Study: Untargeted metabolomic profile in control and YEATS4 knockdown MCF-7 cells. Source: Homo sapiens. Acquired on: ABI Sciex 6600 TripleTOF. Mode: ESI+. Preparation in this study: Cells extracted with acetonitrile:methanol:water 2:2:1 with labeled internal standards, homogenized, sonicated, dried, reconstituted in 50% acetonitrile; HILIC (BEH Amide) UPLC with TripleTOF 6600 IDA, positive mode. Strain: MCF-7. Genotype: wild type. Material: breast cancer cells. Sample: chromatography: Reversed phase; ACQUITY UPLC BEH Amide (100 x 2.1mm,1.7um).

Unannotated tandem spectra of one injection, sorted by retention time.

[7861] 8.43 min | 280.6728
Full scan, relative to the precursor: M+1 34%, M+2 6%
- ABUNDANT (over 25%): 60.047 / 84.084 / 115.092 / 149.029 / 150.029 / 151.039 / 244.929 / 262.187
- LESS ABUNDANT (5 to 25%): 58.076 / 85.075 / 121.069 / 122.022 / 126.109 / 128.086 / 129.107 / 129.867 / 130.088 / 136.070 / 136.929 / 138.926 / 139.059 / 139.933 / 145.072 / 152.074 / 179.940 / 203.057 / 262.943 / 263.203

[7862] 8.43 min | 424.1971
- ABUNDANT (over 25%): 42.908 / 60.055 / 85.030 / 97.030 / 100.077 / 120.084 / 129.104 / 139.118 / 145.060 / 192.040 / 214.026 / 240.042 / 262.141 / 287.213 / 332.955 / 399.928 / 405.977
- LESS ABUNDANT (5 to 25%): 141.101 / 147.141 / 157.103 / 160.069 / 163.070 / 164.963 / 167.138 / 172.822 / 173.090 / 173.928 / 184.085

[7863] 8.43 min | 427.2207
- ABUNDANT (over 25%): 122.073 / 136.065 / 171.150 / 244.047
- LESS ABUNDANT (5 to 25%): 70.067 / 86.099 / 93.109 / 100.079 / 104.108 / 123.075 / 127.030 / 137.067 / 198.095 / 200.940 / 249.059 / 250.100 / 298.072 / 329.027 / 347.043 / 350.039 / 368.042 / 409.117 / 427.225
- LOW ABUNDANCE (up to 5%): 136.919 / 147.113 / 155.891 / 157.096 / 166.025

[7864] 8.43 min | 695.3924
- ABUNDANT (over 25%): 43.925 / 70.068 / 149.019 / 157.062 / 159.151 / 163.068 / 183.060 / 184.081 / 200.948 / 204.996 / 209.156 / 236.026 / 239.890 / 240.138 / 242.126 / 244.043 / 265.259 / 284.326 / 286.808 / 299.017 / 300.781 / 314.961 / 320.875 / 331.200 / 458.155 / 459.260 / 677.905 / 695.401

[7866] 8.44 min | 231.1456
- ABUNDANT (over 25%): 60.047 / 70.068 / 71.074 / 196.975 / 213.999
- LESS ABUNDANT (5 to 25%): 43.016 / 56.967 / 77.048 / 84.085 / 93.862 / 112.092 / 115.051 / 116.080 / 117.924 / 123.050 / 124.103 / 125.042 / 128.067 / 129.104 / 129.995 / 130.104 / 131.094 / 133.934 / 134.073 / 134.974 / 158.029 / 175.119 / 213.106

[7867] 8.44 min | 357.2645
- ABUNDANT (over 25%): 72.084 / 142.091 / 229.161 / 357.262
- LESS ABUNDANT (5 to 25%): 70.069 / 84.082 / 124.078 / 152.078 / 173.132 / 242.159 / 298.188
- LOW ABUNDANCE (up to 5%): 44.050 / 46.065 / 58.069 / 60.083 / 86.099 / 101.114 / 128.073 / 129.107 / 130.090 / 170.091 / 179.127 / 184.081 / 207.125 / 224.141 / 270.186 / 280.176 / 295.138

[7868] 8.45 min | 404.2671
- ABUNDANT (over 25%): 112.055 / 259.191 / 357.262
- LESS ABUNDANT (5 to 25%): 84.080 / 129.111 / 131.862 / 147.115 / 175.940 / 176.132 / 178.062 / 178.910 / 187.116 / 188.120 / 190.225 / 206.056 / 239.141 / 258.183 / 274.885 / 288.154 / 289.155 / 299.167 / 306.034 / 309.199 / 332.132 / 333.142 / 358.230 / 366.246 / 396.764

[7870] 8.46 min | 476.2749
- ABUNDANT (over 25%): 70.067 / 133.087 / 141.104 / 221.094
- LESS ABUNDANT (5 to 25%): 45.035 / 89.063 / 97.030 / 102.057 / 110.071 / 129.111 / 147.069 / 157.113 / 169.101 / 175.120 / 177.114 / 206.062 / 207.046 / 209.144 / 216.118 / 218.151 / 226.127 / 236.294 / 239.820 / 244.129 / 253.772 / 363.195 / 369.154 / 426.206

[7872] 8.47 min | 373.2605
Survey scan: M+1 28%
- ABUNDANT (over 25%): 100.078 / 343.247 / 373.256
- LESS ABUNDANT (5 to 25%): 70.065 / 84.083 / 88.076 / 123.062 / 128.073 / 158.089 / 218.008 / 245.160 / 314.186
- LOW ABUNDANCE (up to 5%): 58.066 / 78.882 / 86.103 / 92.878 / 98.986 / 100.954 / 101.106 / 111.078 / 124.061 / 129.115 / 130.090 / 140.075 / 186.083 / 228.188 / 242.152 / 244.177

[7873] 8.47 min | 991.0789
- ABUNDANT (over 25%): 987.262 / 987.465 / 987.668 / 987.876 / 991.076
- LESS ABUNDANT (5 to 25%): 59.047 / 100.079 / 120.069 / 180.091 / 186.775 / 201.075 / 204.092 / 274.035 / 292.082 / 331.177 / 343.163 / 352.919 / 419.118 / 427.065 / 435.435 / 451.045 / 487.184 / 488.193 / 530.126 / 544.407 / 599.250 / 627.694 / 660.368

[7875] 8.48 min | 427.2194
- ABUNDANT (over 25%): 122.071 / 136.067 / 171.158 / 244.045
- LESS ABUNDANT (5 to 25%): 40.998 / 50.071 / 72.081 / 97.025 / 100.078 / 103.125 / 137.069 / 173.203 / 177.030 / 202.215 / 218.195 / 244.946 / 249.063 / 250.016 / 252.984 / 254.229 / 255.269 / 257.078 / 264.305 / 305.987 / 350.045 / 360.852 / 368.042 / 394.034

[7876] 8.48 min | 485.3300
- ABUNDANT (over 25%): 72.082 / 122.074 / 147.127 / 159.946 / 161.895 / 163.073 / 170.142 / 170.801 / 171.213 / 207.908 / 208.245 / 209.018 / 209.935 / 211.124 / 224.143 / 227.151 / 234.793 / 239.102 / 239.755 / 242.062 / 339.246 / 346.096 / 364.001 / 371.000 / 426.246 / 446.819 / 448.821 / 476.771

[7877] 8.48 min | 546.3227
- ABUNDANT (over 25%): 546.320
- LESS ABUNDANT (5 to 25%): 42.941 / 86.101 / 136.065 / 184.081 / 343.182 / 349.225 / 418.224 / 485.275 / 528.325 / 529.291
- LOW ABUNDANCE (up to 5%): 153.056 / 159.170 / 161.136 / 162.912 / 163.160 / 164.998 / 166.063 / 167.962 / 169.066 / 203.843 / 204.094 / 206.030 / 213.830 / 219.775 / 227.096 / 228.180 / 228.976

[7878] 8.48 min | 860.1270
- ABUNDANT (over 25%): 138.938 / 154.129 / 361.394 / 447.173 / 542.811 / 553.653 / 665.006 / 669.700 / 749.433 / 764.035 / 774.434 / 800.001 / 828.472 / 845.516 / 860.131
- LESS ABUNDANT (5 to 25%): 426.937 / 428.137 / 430.464 / 435.737 / 436.885 / 437.287 / 437.699 / 442.097 / 444.188 / 445.739 / 450.066 / 452.236 / 459.004

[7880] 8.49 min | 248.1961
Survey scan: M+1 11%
- ABUNDANT (over 25%): 84.085 / 95.071 / 100.078 / 101.081 / 102.084 / 117.103 / 118.110 / 119.100
- LESS ABUNDANT (5 to 25%): 44.035 / 58.071 / 59.075 / 82.067 / 83.072 / 85.056 / 91.994 / 97.059 / 98.098 / 115.131 / 124.092 / 137.067 / 146.099 / 178.086 / 204.974 / 206.054 / 212.062 / 216.934 / 225.833 / 242.139

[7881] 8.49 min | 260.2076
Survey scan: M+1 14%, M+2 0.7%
- ABUNDANT (over 25%): 84.083 / 98.979 / 100.078 / 144.105
- LESS ABUNDANT (5 to 25%): 72.046
- LOW ABUNDANCE (up to 5%): 54.986 / 58.068 / 69.917 / 83.051 / 95.085 / 106.113 / 107.128 / 109.031 / 110.987 / 112.116 / 114.069 / 116.980 / 118.921 / 130.904 / 131.084 / 135.082 / 136.068 / 136.937 / 141.048 / 159.002 / 163.079 / 171.163 / 214.130

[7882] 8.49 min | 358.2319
- ABUNDANT (over 25%): 184.081
- LESS ABUNDANT (5 to 25%): 72.085 / 84.085 / 86.099 / 100.078 / 125.005 / 175.126 / 230.167
- LOW ABUNDANCE (up to 5%): 60.085 / 70.069 / 71.071 / 85.087 / 98.987 / 116.074 / 127.043 / 130.083 / 136.930 / 142.093 / 143.096 / 144.098 / 146.994 / 152.074 / 170.093 / 171.089 / 179.130 / 229.157 / 243.166 / 341.016

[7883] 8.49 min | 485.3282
- ABUNDANT (over 25%): 358.272 / 485.331
- LESS ABUNDANT (5 to 25%): 70.069 / 97.027 / 122.084 / 129.104 / 139.153 / 155.861 / 158.910 / 167.024 / 173.112 / 175.128 / 184.085 / 186.873 / 188.821 / 197.173 / 203.079 / 207.865 / 230.171 / 234.952 / 253.794 / 267.945 / 271.090 / 273.084 / 278.925 / 282.906 / 301.683 / 414.384

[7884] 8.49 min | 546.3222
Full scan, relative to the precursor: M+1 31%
- ABUNDANT (over 25%): 546.323
- LESS ABUNDANT (5 to 25%): 63.033 / 274.796 / 344.276 / 376.933 / 418.210 / 485.300 / 529.291
- LOW ABUNDANCE (up to 5%): 154.070 / 158.943 / 161.141 / 175.120 / 188.086 / 189.970 / 214.777 / 216.000 / 298.317 / 307.272 / 310.842 / 311.147 / 318.864 / 323.286 / 332.104 / 332.862 / 333.811 / 335.089 / 400.907 / 402.025

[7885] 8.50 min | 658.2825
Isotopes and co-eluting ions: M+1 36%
- ABUNDANT (over 25%): 117.022 / 126.069 / 204.088 / 211.817 / 366.152 / 505.099 / 546.323
- LESS ABUNDANT (5 to 25%): 190.951 / 193.769 / 200.040 / 200.776 / 201.209 / 201.933 / 206.850 / 210.853 / 260.020 / 260.122 / 267.088 / 275.719 / 283.065 / 297.029 / 298.717 / 298.973 / 299.787 / 300.859 / 303.360 / 434.224 / 536.627

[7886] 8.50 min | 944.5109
- ABUNDANT (over 25%): 93.887 / 358.177 / 362.378 / 363.261 / 365.123 / 365.735 / 369.227 / 375.799 / 376.949 / 378.345 / 382.206 / 385.422 / 386.784 / 388.773 / 391.152 / 403.836 / 413.167 / 417.167 / 460.149 / 573.742 / 596.034 / 597.476 / 619.258 / 620.416 / 674.093 / 802.097 / 828.480 / 930.699

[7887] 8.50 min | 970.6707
- ABUNDANT (over 25%): 66.971 / 67.950 / 80.911 / 120.143 / 163.154 / 230.118 / 231.125 / 363.757 / 490.319 / 492.188 / 495.136 / 496.062 / 497.885 / 498.965 / 501.948 / 503.804 / 505.155 / 625.555 / 627.535 / 714.572 / 728.805 / 745.875 / 854.772 / 944.569 / 944.751 / 944.932 / 946.086 / 970.667

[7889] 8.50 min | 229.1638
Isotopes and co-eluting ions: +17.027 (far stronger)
- ABUNDANT (over 25%): 40.913 / 46.066 / 47.032 / 47.989 / 53.896 / 58.980 / 60.083 / 96.102 / 117.113 / 146.929 / 152.978 / 157.013 / 158.997 / 164.938 / 165.133 / 167.166 / 168.798 / 170.069 / 171.007 / 171.964 / 174.014 / 183.155 / 183.902 / 193.040 / 193.152 / 195.880 / 201.173 / 229.168

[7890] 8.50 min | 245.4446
- ABUNDANT (over 25%): 58.066 / 100.079 / 117.104
- LESS ABUNDANT (5 to 25%): 60.083 / 82.069 / 84.083 / 98.098 / 102.971 / 118.090 / 128.075 / 183.159
- LOW ABUNDANCE (up to 5%): 57.955 / 59.080 / 70.064 / 73.917 / 81.069 / 85.057 / 96.081 / 97.028 / 105.935 / 106.910 / 111.027 / 122.970 / 135.023 / 139.057 / 142.039 / 151.804 / 152.072

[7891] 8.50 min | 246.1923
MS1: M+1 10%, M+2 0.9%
- ABUNDANT (over 25%): 100.078 / 117.104
- LESS ABUNDANT (5 to 25%): 58.066 / 60.082 / 84.082 / 118.089
- LOW ABUNDANCE (up to 5%): 59.074 / 82.067 / 85.055 / 98.100 / 127.089 / 128.075 / 152.074 / 169.103 / 170.085 / 187.114

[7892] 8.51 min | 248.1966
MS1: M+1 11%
- ABUNDANT (over 25%): 100.081 / 117.104
- LESS ABUNDANT (5 to 25%): 58.066 / 59.069 / 60.082 / 70.068 / 72.084 / 84.084 / 85.083 / 101.084 / 102.084 / 118.106 / 119.090 / 136.065 / 170.082 / 188.043 / 246.193 / 248.197
- LOW ABUNDANCE (up to 5%): 44.049 / 50.000 / 50.923 / 69.074 / 79.040 / 82.073 / 94.017 / 98.097 / 105.049 / 107.054

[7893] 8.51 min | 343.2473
- ABUNDANT (over 25%): 83.097 / 84.084 / 98.034 / 100.079 / 102.083 / 110.074 / 115.104 / 126.028 / 128.073 / 129.107 / 134.164 / 134.930 / 142.089 / 161.073 / 168.077 / 172.942 / 173.095 / 175.131 / 178.952 / 179.799 / 180.080 / 181.135 / 191.139 / 192.108 / 214.960 / 215.152 / 218.749 / 240.242

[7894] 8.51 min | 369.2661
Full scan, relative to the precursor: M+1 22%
- ABUNDANT (over 25%): 369.264
- LESS ABUNDANT (5 to 25%): 40.961 / 84.084 / 133.106 / 134.027 / 136.927 / 144.814 / 147.110 / 157.076 / 157.840 / 172.122 / 175.133 / 176.873 / 177.140 / 184.077 / 184.184 / 185.085 / 186.088 / 190.090 / 191.029 / 196.975 / 199.127 / 202.115 / 213.130 / 241.164 / 247.084 / 250.100 / 255.153

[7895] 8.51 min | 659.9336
- ABUNDANT (over 25%): 70.066 / 72.084 / 75.899 / 84.045 / 86.099 / 96.064 / 102.057 / 104.055 / 129.114 / 131.092 / 147.119 / 188.140 / 215.244 / 243.076 / 251.172 / 261.120 / 266.319 / 369.270 / 401.180 / 425.124 / 502.323 / 523.764 / 614.824 / 632.891 / 643.417
- LESS ABUNDANT (5 to 25%): 248.790 / 248.981 / 250.738

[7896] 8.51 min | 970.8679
- ABUNDANT (over 25%): 77.057 / 230.124 / 231.116 / 288.276 / 291.290 / 293.797 / 295.230 / 296.231 / 300.332 / 302.338 / 303.091 / 306.814 / 307.119 / 308.100 / 311.117 / 323.155 / 327.232 / 328.181 / 334.703 / 362.720 / 447.209 / 490.998 / 546.934 / 596.947 / 816.501 / 845.700 / 910.853 / 970.855

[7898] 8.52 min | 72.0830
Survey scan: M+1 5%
- ABUNDANT (over 25%): 41.033 / 42.035 / 42.211 / 45.075 / 45.976 / 51.912 / 52.957 / 54.897 / 55.057 / 56.015 / 56.350 / 56.995 / 57.584 / 57.769 / 57.869 / 58.377 / 58.591 / 59.134 / 60.471 / 60.851 / 61.163 / 61.315 / 61.468 / 62.682 / 63.061 / 63.445 / 69.136 / 72.084

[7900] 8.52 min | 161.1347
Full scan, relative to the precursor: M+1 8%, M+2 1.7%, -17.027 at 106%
- ABUNDANT (over 25%): 72.083 / 84.083
- LOW ABUNDANCE (up to 5%): 42.034 / 55.055

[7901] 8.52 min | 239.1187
- ABUNDANT (over 25%): 72.081 / 84.082
- LESS ABUNDANT (5 to 25%): 71.884 / 88.042 / 96.079 / 98.976 / 126.060 / 127.059 / 134.975 / 136.939 / 148.039
- LOW ABUNDANCE (up to 5%): 100.107 / 101.018 / 102.925 / 107.934 / 108.933 / 110.937 / 112.049 / 112.903 / 115.050 / 116.904 / 121.084 / 124.156 / 125.933 / 126.894 / 136.047 / 137.055 / 137.980

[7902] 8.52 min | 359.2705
- ABUNDANT (over 25%): 184.079 / 185.085 / 359.273
- LESS ABUNDANT (5 to 25%): 124.082 / 125.082 / 129.955 / 130.093 / 130.926 / 132.038 / 133.051 / 140.096 / 142.088 / 143.089 / 144.972 / 148.855 / 151.977 / 158.151 / 171.093 / 175.124 / 176.126 / 176.227 / 186.063 / 187.146 / 193.052 / 193.924 / 194.965 / 197.969 / 222.085

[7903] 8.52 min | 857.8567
- ABUNDANT (over 25%): 70.066 / 72.084 / 86.093 / 104.056 / 129.104 / 145.051 / 163.068 / 187.148 / 222.104 / 229.125 / 260.115 / 325.121 / 342.154 / 390.171 / 615.417 / 630.351 / 632.530 / 635.389 / 635.733 / 636.073 / 678.413 / 678.750 / 679.090 / 682.655 / 736.771 / 781.486 / 795.895 / 817.357

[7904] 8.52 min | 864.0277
- ABUNDANT (over 25%): 114.024 / 167.173 / 769.877 / 857.712 / 857.902 / 858.009 / 860.225
- LESS ABUNDANT (5 to 25%): 189.880 / 190.805 / 193.165 / 205.899 / 260.115 / 262.995 / 271.704 / 273.223 / 445.368 / 453.361 / 458.871 / 467.783 / 469.950 / 473.738 / 489.812 / 585.724 / 610.285 / 612.318 / 619.335 / 619.870 / 622.507

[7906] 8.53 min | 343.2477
- ABUNDANT (over 25%): 58.066 / 65.961 / 66.996 / 84.087 / 87.077 / 94.982 / 100.077 / 115.950 / 128.078 / 141.011 / 175.912 / 200.868 / 238.761 / 240.251 / 242.786 / 243.205 / 243.823 / 244.098 / 245.170 / 251.241 / 256.171 / 257.076 / 262.983 / 286.218 / 288.068 / 309.187 / 315.380 / 321.061

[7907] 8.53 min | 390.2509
- ABUNDANT (over 25%): 72.081 / 88.037 / 90.987 / 143.918 / 146.138 / 162.093 / 169.097 / 203.065 / 204.144 / 218.053 / 240.233 / 240.944 / 253.165 / 272.088 / 276.922 / 283.336 / 284.144 / 284.909 / 302.147 / 303.683 / 319.160 / 337.215 / 343.241 / 354.150 / 355.204 / 358.876 / 365.808 / 373.223

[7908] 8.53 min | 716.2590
- ABUNDANT (over 25%): 70.066 / 72.078 / 84.082 / 86.099 / 104.056 / 136.078 / 260.115 / 373.210 / 608.797
- LESS ABUNDANT (5 to 25%): 148.083 / 186.134 / 201.125 / 205.792 / 215.149 / 230.128 / 234.184 / 248.281 / 261.116 / 343.140 / 345.197 / 355.190 / 444.102 / 469.307 / 496.466 / 520.261 / 528.312 / 535.426 / 543.263

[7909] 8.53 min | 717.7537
- ABUNDANT (over 25%): 56.052 / 104.058 / 155.064 / 157.185 / 160.174 / 224.174 / 229.138 / 230.092 / 237.144 / 247.095 / 261.109 / 263.002 / 272.912 / 287.079 / 295.186 / 306.007 / 317.811 / 319.690 / 326.902 / 327.138 / 329.060 / 337.411 / 369.440 / 372.200 / 422.260 / 460.188 / 470.288 / 482.533

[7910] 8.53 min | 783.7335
- ABUNDANT (over 25%): 56.051 / 82.945 / 104.056 / 116.009 / 129.103 / 149.078 / 266.152 / 330.321 / 392.033 / 437.081 / 440.198 / 447.134 / 455.491 / 455.704 / 460.097 / 462.364 / 479.137 / 498.459 / 501.328 / 509.400 / 572.703 / 604.802 / 629.843 / 646.344 / 703.499 / 716.346 / 716.666 / 718.078

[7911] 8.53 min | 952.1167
- ABUNDANT (over 25%): 564.082 / 606.884 / 743.715 / 750.137 / 783.644 / 783.821 / 784.010 / 826.123 / 881.934 / 917.081 / 944.655 / 949.607
- LESS ABUNDANT (5 to 25%): 502.058 / 504.802 / 509.210 / 519.027 / 519.376 / 522.546 / 523.262 / 526.440 / 527.321 / 529.333 / 547.181 / 547.444 / 553.884 / 562.541 / 564.459 / 566.327

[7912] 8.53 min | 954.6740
- ABUNDANT (over 25%): 952.455 / 952.559
- LESS ABUNDANT (5 to 25%): 952.685 / 952.798
- LOW ABUNDANCE (up to 5%): 87.950 / 106.048 / 207.048 / 208.007 / 216.986 / 224.166 / 247.115 / 249.298 / 251.810 / 256.072 / 260.108 / 276.882 / 399.698 / 453.495 / 466.686 / 473.108 / 490.758 / 492.600 / 497.465 / 497.710 / 498.098 / 501.935 / 638.340 / 951.557

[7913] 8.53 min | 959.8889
- ABUNDANT (over 25%): 954.777 / 954.894 / 955.003 / 955.224 / 959.886
- LESS ABUNDANT (5 to 25%): 483.287 / 517.732 / 517.971 / 524.198 / 533.094 / 533.646 / 536.184 / 566.541 / 566.852 / 574.908 / 576.698 / 577.188 / 587.634 / 587.746 / 588.786 / 592.283 / 595.283 / 600.796 / 605.576 / 786.436 / 847.421 / 861.924 / 955.328

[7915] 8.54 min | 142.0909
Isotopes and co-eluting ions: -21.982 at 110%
- ABUNDANT (over 25%): 42.049 / 43.924 / 44.050 / 46.067 / 49.966 / 50.934 / 53.928 / 54.931 / 55.928 / 56.971 / 59.917 / 63.043 / 67.028 / 67.970 / 69.095 / 73.006 / 81.044 / 82.064 / 85.007 / 86.082 / 91.942 / 93.019 / 96.114 / 100.866 / 100.971 / 102.045 / 103.926 / 106.948

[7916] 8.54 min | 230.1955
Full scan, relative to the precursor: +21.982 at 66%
- ABUNDANT (over 25%): 82.068 / 84.083 / 98.099 / 142.090 / 144.109
- LESS ABUNDANT (5 to 25%): 44.050 / 54.029 / 55.055 / 56.049 / 60.066 / 70.069 / 71.051 / 72.083 / 96.059 / 98.991 / 99.968 / 100.078 / 102.056 / 124.081 / 127.956 / 160.089 / 171.960 / 176.967 / 179.189 / 191.849 / 194.961 / 196.946 / 212.067

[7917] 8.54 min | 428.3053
- ABUNDANT (over 25%): 136.067
- LESS ABUNDANT (5 to 25%): 330.079 / 348.089 / 428.306
- LOW ABUNDANCE (up to 5%): 97.034 / 122.064 / 129.072 / 142.093 / 169.158 / 171.130 / 176.175 / 192.225 / 202.089 / 216.037 / 232.094 / 245.056 / 250.107 / 252.942 / 256.306 / 273.228 / 306.878 / 309.026 / 323.228 / 336.093 / 346.931 / 347.098 / 356.867 / 357.252

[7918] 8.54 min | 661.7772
- ABUNDANT (over 25%): 71.070 / 72.083 / 84.043 / 86.096 / 102.062 / 129.106 / 130.106 / 136.067 / 142.093 / 143.117 / 149.082 / 169.149 / 185.110 / 196.156 / 197.131 / 215.144 / 227.126 / 243.054 / 244.149 / 260.118 / 269.739 / 270.129 / 289.052 / 325.119 / 340.669 / 343.729 / 403.721 / 418.216

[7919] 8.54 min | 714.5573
- ABUNDANT (over 25%): 70.065 / 72.083 / 84.046 / 86.100 / 102.057 / 104.053 / 129.107 / 149.079 / 187.150 / 229.125 / 243.087 / 260.116 / 373.199 / 602.358 / 602.703 / 654.085 / 682.663
- LESS ABUNDANT (5 to 25%): 74.058 / 183.125 / 185.095 / 201.137 / 203.077 / 209.095 / 215.152 / 242.152 / 261.118 / 300.131 / 344.188

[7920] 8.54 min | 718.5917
- ABUNDANT (over 25%): 84.084 / 104.058 / 150.089 / 160.920 / 186.135 / 194.845 / 215.135 / 260.129 / 261.112 / 273.795 / 366.766 / 371.201 / 389.187 / 393.861 / 400.916 / 442.304 / 456.242 / 475.104 / 479.821 / 496.294 / 522.983 / 546.252 / 556.714 / 559.246 / 559.659 / 597.322 / 636.386 / 682.909

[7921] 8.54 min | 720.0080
- ABUNDANT (over 25%): 70.064 / 86.099 / 87.103 / 143.182 / 154.032 / 162.975 / 165.903 / 185.097 / 250.979 / 274.095 / 280.960 / 286.718 / 345.247 / 351.213 / 375.127 / 421.268 / 498.394 / 528.274 / 539.157 / 550.883 / 641.879 / 648.268 / 654.470 / 660.842 / 661.380 / 663.388 / 682.604 / 701.932
